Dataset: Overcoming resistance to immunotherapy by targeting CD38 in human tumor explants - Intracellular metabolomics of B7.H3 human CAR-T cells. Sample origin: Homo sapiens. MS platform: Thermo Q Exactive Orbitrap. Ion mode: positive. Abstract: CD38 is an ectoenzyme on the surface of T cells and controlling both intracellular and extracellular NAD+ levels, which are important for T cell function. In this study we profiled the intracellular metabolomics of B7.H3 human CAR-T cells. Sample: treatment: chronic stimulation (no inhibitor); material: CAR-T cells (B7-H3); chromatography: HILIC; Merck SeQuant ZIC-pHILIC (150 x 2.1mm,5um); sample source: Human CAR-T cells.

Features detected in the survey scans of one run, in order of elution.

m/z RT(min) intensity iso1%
260.103 2.20 8.9e5 -
223.140 2.20 8.9e5 -
251.103 2.20 8.1e5 -
291.146 2.20 8.1e5 -
321.131 2.20 7.6e5 -
305.157 2.20 7.5e5 -
180.102 2.20 7.2e5 -
187.144 2.20 7.0e5 -
194.081 2.20 6.2e5 -
304.093 2.20 5.8e5 -
315.145 2.20 5.4e5 -
226.071 2.20 5.1e5 -
240.098 2.20 5.1e5 -
263.114 2.20 4.4e5 -
362.135 2.20 4.3e5 -
281.113 2.20 4.3e5 -
324.119 2.20 4.1e5 -
321.156 2.20 4.0e5 -
169.086 2.20 3.7e5 -
264.098 2.20 3.7e5 -
308.124 2.20 3.5e5 -
319.140 2.20 3.3e5 -
263.103 2.20 3.2e5 -
274.151 2.20 3.1e5 -
318.108 2.20 2.9e5 -
195.114 2.20 2.7e5 -
330.156 2.20 2.7e5 -
269.113 2.22 2.2e6 -
279.098 2.22 2.1e6 -
262.151 2.22 1.5e6 -
322.104 2.22 1.4e6 -
310.104 2.22 1.4e6 -
328.151 2.22 1.2e6 -
284.133 2.22 1.2e6 -
310.213 2.22 1.1e6 -
287.233 2.22 1.0e6 -
347.085 2.22 9.2e5 -
294.109 2.22 9.0e5 -
341.171 2.22 7.2e5 -
162.076 2.22 6.9e5 -
238.083 2.22 6.8e5 -
277.130 2.22 6.5e5 -
304.130 2.22 6.3e5 -
269.101 2.22 6.1e5 -
261.087 2.22 5.9e5 -
314.161 2.22 5.4e5 -
240.143 2.22 5.3e5 -
268.093 2.22 5.3e5 -
198.149 2.22 4.8e5 -
327.139 2.22 4.1e5 -
210.076 2.22 4.0e5 -
261.098 2.22 3.9e5 -
196.097 2.22 3.9e5 -
167.107 2.22 3.9e5 -
184.170 2.22 3.8e5 -
202.087 2.22 3.8e5 -
167.088 2.22 3.7e5 -
289.130 2.22 3.6e5 -
323.088 2.22 3.4e5 -
225.160 2.22 3.4e5 -
199.002 2.22 3.0e5 -
332.172 2.22 3.0e5 -
377.146 2.22 2.8e5 -
334.184 2.22 2.8e5 -
359.135 2.22 2.8e5 -
221.092 2.22 2.7e5 -
379.162 2.22 2.7e5 -
153.103 2.23 9.2e5 -
200.146 2.23 8.0e5 -
239.103 2.23 5.6e5 -
191.082 2.23 4.3e5 -
275.114 2.23 3.7e5 -
341.098 2.23 3.5e5 -
274.092 2.25 1.9e6 12
423.152 2.25 1.2e6 -
218.212 2.25 7.5e5 -
244.082 2.25 7.4e5 -
276.098 2.25 6.0e5 -
249.087 2.25 4.0e5 -
349.151 2.25 3.4e5 -
716.559 2.25 3.1e5 -
154.087 2.25 2.9e5 -
211.108 2.27 1.8e6 -
180.066 2.27 1.0e6 -
194.085 2.27 8.2e5 -
308.088 2.27 4.4e5 -
125.108 2.27 4.4e5 -
189.064 2.27 3.7e5 -
206.045 2.27 3.6e5 -
769.594 2.27 3.3e5 -
240.087 2.27 3.1e5 -
234.077 2.29 1.1e6 -
241.071 2.29 5.8e5 -
834.601 2.29 3.3e5 -
342.093 2.31 1.2e6 -
201.040 2.31 5.0e5 -
212.150 2.31 4.6e5 -
220.072 2.31 4.4e5 -
240.064 2.31 3.6e5 -
158.081 2.31 3.0e5 -
184.061 2.33 2.2e6 9
233.104 2.33 8.6e5 -
133.076 2.33 7.0e5 -
200.056 2.33 6.8e5 -
179.082 2.33 4.8e5 -
293.038 2.33 3.6e5 -
292.092 2.33 3.4e5 -
252.134 2.33 3.2e5 -
156.102 2.33 2.9e5 -
298.347 2.33 2.8e5 -
283.030 2.35 1.0e6 -
217.104 2.35 7.3e5 -
211.046 2.35 5.3e5 -
140.034 2.35 3.2e5 -
305.077 2.35 3.1e5 -
139.123 2.37 6.8e5 -
277.043 2.37 3.2e5 -
168.069 2.37 3.0e5 -
156.066 2.39 2.1e6 -
199.072 2.39 1.1e6 -
155.045 2.39 7.4e5 -
193.098 2.39 3.3e5 -
138.079 2.41 1.3e6 -
271.056 2.41 4.7e5 -
261.048 2.41 2.7e5 -
178.061 2.43 5.8e5 -
167.074 2.43 5.2e5 -
201.076 2.43 4.4e5 -
167.089 2.43 4.2e5 -
287.087 2.43 3.7e5 -
173.129 2.43 3.1e5 -
190.061 2.43 3.0e5 -
238.119 2.45 2.1e6 15
169.134 2.45 1.7e6 -
241.082 2.45 1.6e6 -
121.076 2.45 1.3e6 -
177.066 2.45 8.5e5 -
154.050 2.45 5.9e5 -
136.064 2.45 5.3e5 -
256.093 2.45 4.0e5 -
167.092 2.45 3.4e5 -
171.065 2.45 3.0e5 -
203.103 2.47 2.1e6 -
160.076 2.47 7.2e5 -
196.080 2.47 6.1e5 -
124.076 2.47 4.8e5 -
264.108 2.49 2.2e6 11
267.098 2.49 1.3e6 -
165.066 2.49 1.2e6 -
241.119 2.49 8.6e5 -
120.068 2.49 3.7e5 -
152.071 2.49 3.3e5 -
279.109 2.49 3.3e5 -
174.113 2.49 3.2e5 -
198.088 2.49 2.7e5 -
119.082 2.50 2.2e6 -
87.092 2.50 8.0e5 -
270.316 2.50 4.0e5 -
198.053 2.52 2.0e6 -
222.053 2.52 1.9e6 -
236.103 2.52 1.3e6 -
220.082 2.52 6.1e5 -
295.093 2.52 5.4e5 -
203.082 2.52 4.0e5 -
277.082 2.52 3.8e5 -
299.088 2.52 3.6e5 -
317.075 2.52 3.4e5 -
172.097 2.52 3.3e5 -
255.061 2.54 1.1e6 16
285.108 2.54 6.9e5 -
237.087 2.54 4.0e5 -
280.093 2.54 3.9e5 -
260.077 2.54 2.7e5 -
251.114 2.56 3.5e5 -
204.113 2.56 2.8e5 -
222.040 2.58 9.1e5 -
198.076 2.58 6.0e5 -
271.043 2.58 4.8e5 -
138.092 2.58 4.5e5 -
157.072 2.58 3.3e5 -
182.082 2.60 1.8e6 -
175.087 2.62 4.4e5 -
243.106 2.62 2.8e5 -
149.082 2.64 2.2e6 -
127.050 2.64 2.1e6 -
193.109 2.64 2.1e6 -
155.093 2.64 1.7e6 -
139.098 2.64 1.7e6 -
128.082 2.64 1.6e6 -
123.067 2.64 1.5e6 -
164.093 2.64 1.5e6 -
156.077 2.64 1.5e6 -
220.120 2.64 1.5e6 -
170.093 2.64 1.4e6 -
181.109 2.64 1.4e6 -
153.066 2.64 1.4e6 -
178.109 2.64 1.3e6 -
169.109 2.64 1.2e6 -
161.082 2.64 1.2e6 -
189.114 2.64 1.0e6 -
209.104 2.64 1.0e6 -
114.066 2.64 1.0e6 -
109.076 2.64 1.0e6 -
142.098 2.64 8.7e5 -
236.114 2.64 7.0e5 -
183.113 2.64 6.9e5 -
195.088 2.64 6.7e5 -
177.077 2.64 6.4e5 -
110.060 2.64 4.6e5 -
258.135 2.64 4.4e5 -
298.140 2.64 3.7e5 -
115.050 2.64 3.1e5 -
227.055 2.64 2.8e5 -
268.129 2.66 1.4e6 -
228.048 2.66 1.1e6 -
168.123 2.66 1.0e6 -
218.093 2.66 1.0e6 -
229.071 2.66 8.7e5 -
295.140 2.66 7.4e5 -
182.045 2.66 7.1e5 -
113.035 2.66 6.0e5 -
432.115 2.66 5.0e5 -
173.079 2.66 5.0e5 -
230.066 2.66 4.5e5 -
304.300 2.66 4.4e5 -
89.060 2.66 4.2e5 -
116.017 2.66 4.0e5 -
110.024 2.68 1.8e6 -
112.076 2.68 4.4e5 -
167.089 2.68 3.9e5 -
184.085 2.70 6.2e5 -
283.093 2.70 4.1e5 -
111.092 2.72 1.9e6 -
242.284 2.72 1.9e6 -
139.087 2.72 1.4e6 -
256.082 2.72 1.0e6 -
228.087 2.72 8.0e5 -
204.077 2.72 4.9e5 -
290.114 2.72 4.4e5 -
233.092 2.72 4.3e5 -
351.167 2.72 3.8e5 -
213.124 2.72 3.0e5 -
228.098 2.74 1.2e6 -
157.170 2.74 7.5e5 -
205.098 2.74 4.7e5 -
216.106 2.74 3.5e5 -
297.108 2.76 2.3e6 14
167.075 2.76 4.4e5 -
189.059 2.76 3.4e5 -
146.045 2.78 1.3e6 -
187.060 2.78 6.1e5 -
166.087 2.78 5.4e5 -
206.139 2.78 5.4e5 -
105.045 2.78 3.2e5 -
194.081 2.78 3.1e5 -
189.091 2.80 4.7e5 -
307.092 2.80 3.4e5 -
139.050 2.82 9.3e5 -
131.082 2.82 8.8e5 -
155.101 2.82 4.7e5 -
75.055 2.82 3.6e5 -
206.066 2.83 1.3e6 -
120.056 2.83 2.7e5 -
243.288 2.85 4.2e5 -
250.093 2.85 3.9e5 -
320.124 2.85 3.3e5 -
166.119 2.85 2.6e5 -
166.090 2.87 2.1e6 -
126.103 2.87 2.0e6 -
225.087 2.87 1.9e6 -
169.108 2.87 1.1e6 -
144.113 2.87 9.4e5 -
142.098 2.87 9.2e5 -
199.108 2.87 9.0e5 -
166.107 2.87 7.4e5 -
180.113 2.87 6.9e5 -
124.051 2.87 6.6e5 -
116.082 2.87 5.7e5 -
156.113 2.87 4.3e5 -
261.146 2.87 4.3e5 -
274.130 2.87 3.8e5 -
191.129 2.87 3.6e5 -
239.114 2.87 2.8e5 -
218.140 2.87 2.7e5 -
179.093 2.89 2.3e6 -
152.082 2.89 2.1e6 -
193.109 2.89 1.9e6 -
175.098 2.89 1.7e6 -
139.098 2.89 1.6e6 -
155.093 2.89 1.4e6 -
150.103 2.89 1.4e6 -
181.109 2.89 1.4e6 -
205.109 2.89 1.4e6 -
164.094 2.89 1.3e6 -
220.120 2.89 1.3e6 -
168.113 2.89 1.3e6 -
117.066 2.89 1.3e6 -
128.082 2.89 1.3e6 -
156.077 2.89 1.3e6 -
191.093 2.89 1.3e6 -
115.087 2.89 1.2e6 -
123.067 2.89 1.2e6 -
202.109 2.89 1.2e6 -
177.114 2.89 1.1e6 -
165.077 2.89 1.1e6 15
206.104 2.89 1.1e6 -
197.104 2.89 1.0e6 -
178.109 2.89 9.5e5 -
234.135 2.89 9.4e5 -
176.093 2.89 9.3e5 -
194.104 2.89 9.0e5 -
208.120 2.89 7.9e5 -
192.125 2.89 7.7e5 -
161.082 2.89 7.6e5 -
153.077 2.89 7.4e5 -
222.135 2.89 6.7e5 -
204.125 2.89 6.5e5 -
143.045 2.89 5.8e5 -
166.154 2.89 5.4e5 -
144.077 2.89 5.3e5 -
187.080 2.89 4.9e5 -
129.102 2.89 4.8e5 -
252.108 2.89 4.8e5 -
275.125 2.89 4.6e5 -
307.140 2.89 4.0e5 -
166.122 2.89 3.9e5 -
238.130 2.89 3.6e5 -
183.096 2.89 3.6e5 -
260.126 2.89 3.5e5 -
166.083 2.89 3.1e5 -
203.220 2.89 3.1e5 -
100.051 2.89 3.1e5 -
199.119 2.89 3.0e5 -
210.076 2.89 2.8e5 -
148.063 2.89 2.6e5 -
217.120 2.91 1.6e6 -
196.061 2.91 1.3e6 -
232.119 2.91 1.0e6 -
209.104 2.91 8.9e5 -
223.119 2.91 8.5e5 -
211.119 2.91 7.4e5 -
259.130 2.91 7.0e5 -
219.099 2.91 6.7e5 -
221.104 2.91 6.0e5 -
224.114 2.91 5.9e5 -
231.136 2.91 5.7e5 -
217.108 2.91 5.5e5 -
130.098 2.91 5.5e5 -
172.108 2.91 4.8e5 -
180.088 2.91 4.8e5 -
285.146 2.91 4.0e5 -
293.125 2.91 3.8e5 -
135.056 2.91 3.7e5 -
152.093 2.91 3.4e5 -
131.061 2.91 3.3e5 -
198.088 2.91 3.2e5 -
198.186 2.91 2.9e5 -
274.141 2.91 2.8e5 -
360.167 2.91 2.7e5 -
181.072 2.91 2.7e5 -
162.103 2.93 2.3e6 13
202.181 2.93 2.3e6 15
280.102 2.93 9.5e5 -
273.108 2.93 5.9e5 -
262.092 2.93 5.3e5 -
254.064 2.93 4.9e5 -
127.055 2.95 1.2e6 -
153.114 2.95 1.0e6 -
128.118 2.95 9.0e5 -
87.092 2.95 7.5e5 -
108.045 2.95 5.6e5 -
208.072 2.95 5.4e5 -
125.035 2.95 4.5e5 -
99.092 2.95 4.1e5 -
404.229 2.95 2.8e5 -
107.061 2.97 1.2e6 -
244.082 2.97 5.9e5 -
74.060 2.99 2.4e6 -
227.067 2.99 2.1e6 13
89.071 2.99 7.3e5 -
118.050 2.99 6.5e5 -
242.066 2.99 6.3e5 -
244.095 2.99 4.7e5 -
227.055 2.99 3.9e5 -
276.072 2.99 3.7e5 -
108.068 2.99 3.4e5 -
102.092 2.99 2.9e5 -
251.103 2.99 2.7e5 -
267.145 3.01 1.8e6 18
166.104 3.01 1.5e6 -
116.071 3.01 1.1e6 -
180.077 3.01 9.0e5 -
289.103 3.01 7.1e5 -
404.157 3.01 6.0e5 -
170.081 3.01 4.8e5 -
217.071 3.01 3.3e5 -
158.081 3.01 3.3e5 -
79.021 3.01 2.8e5 -
252.098 3.03 7.5e5 -
159.077 3.03 7.0e5 -
